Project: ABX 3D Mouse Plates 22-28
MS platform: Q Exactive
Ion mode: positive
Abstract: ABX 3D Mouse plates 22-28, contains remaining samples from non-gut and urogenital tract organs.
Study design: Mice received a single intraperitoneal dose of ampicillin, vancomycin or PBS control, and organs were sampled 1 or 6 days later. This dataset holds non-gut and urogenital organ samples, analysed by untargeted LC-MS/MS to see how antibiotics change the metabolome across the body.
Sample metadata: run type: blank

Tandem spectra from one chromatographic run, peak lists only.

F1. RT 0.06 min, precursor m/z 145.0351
122.0191 | 100
121.9659 | 12
84.9598 | 11
97.0076 | 6
104.0086 | 4

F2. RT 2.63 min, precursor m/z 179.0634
179.0634 | 100
174.9849 | 23
119.0491 | 18
155.9750 | 12
58.0654 | 6
120.0522 | 3
164.0399 | 3
137.0598 | 3

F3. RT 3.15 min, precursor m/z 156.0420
156.0421 | 100
113.9636 | 36
72.9373 | 20
74.0968 | 16
115.9643 | 13
131.9742 | 12
130.0626 | 11
90.9475 | 8
133.9747 | 4
74.9375 | 3
114.9658 | 3
112.0523 | 3
73.9378 | 2

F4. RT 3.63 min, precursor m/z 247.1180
247.1189 | 100
124.0870 | 23
175.0736 | 10
64.0597 | 5
102.9836 | 4

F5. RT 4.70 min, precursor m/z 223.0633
223.0633 | 100
199.9960 | 68
176.9806 | 63
155.9745 | 29
84.9596 | 28
200.9715 | 25
64.9025 | 12

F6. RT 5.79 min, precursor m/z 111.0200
88.0042 | 100
87.0040 | 67
97.0094 | 41
70.9420 | 32
89.0019 | 26
88.9523 | 14
77.9988 | 13
98.0070 | 9
96.0090 | 5
78.9987 | 5
70.9579 | 4

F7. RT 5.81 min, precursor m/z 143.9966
122.0191 | 100
84.9597 | 80
121.9660 | 68
79.0180 | 23
120.9647 | 21
120.0235 | 16
116.9718 | 13
102.9701 | 11
62.9294 | 11
103.9555 | 9
97.0075 | 9
88.0232 | 6
61.9282 | 5
70.0128 | 4
119.9686 | 4
118.9671 | 4
114.9564 | 4
104.0086 | 4
140.0298 | 4
78.9973 | 3

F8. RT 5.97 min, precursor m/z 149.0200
149.0234 | 100
121.0283 | 28
105.0334 | 17
130.9665 | 9
65.0389 | 6
89.9400 | 5
130.0293 | 4
145.0485 | 4
104.0424 | 4
107.0491 | 4
115.8501 | 4

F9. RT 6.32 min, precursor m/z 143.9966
122.0191 | 100
121.9660 | 99
84.9597 | 77
79.0179 | 37
120.9648 | 31
116.9718 | 21
62.9294 | 19
120.0236 | 14
103.9555 | 13
88.0232 | 12
70.0129 | 12
102.9701 | 12
97.0075 | 8
61.9281 | 5
56.9651 | 5

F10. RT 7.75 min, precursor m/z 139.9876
116.9717 | 100
57.9352 | 17
98.9611 | 10
74.0966 | 7
139.9876 | 5

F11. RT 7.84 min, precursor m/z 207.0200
115.9639 | 100
133.9744 | 24
184.0014 | 11
165.9906 | 8
116.9720 | 5
156.9906 | 3

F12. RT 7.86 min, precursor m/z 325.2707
325.2709 | 100
261.8948 | 33
233.8999 | 15
184.8873 | 7
86.8969 | 7
80.0913 | 6
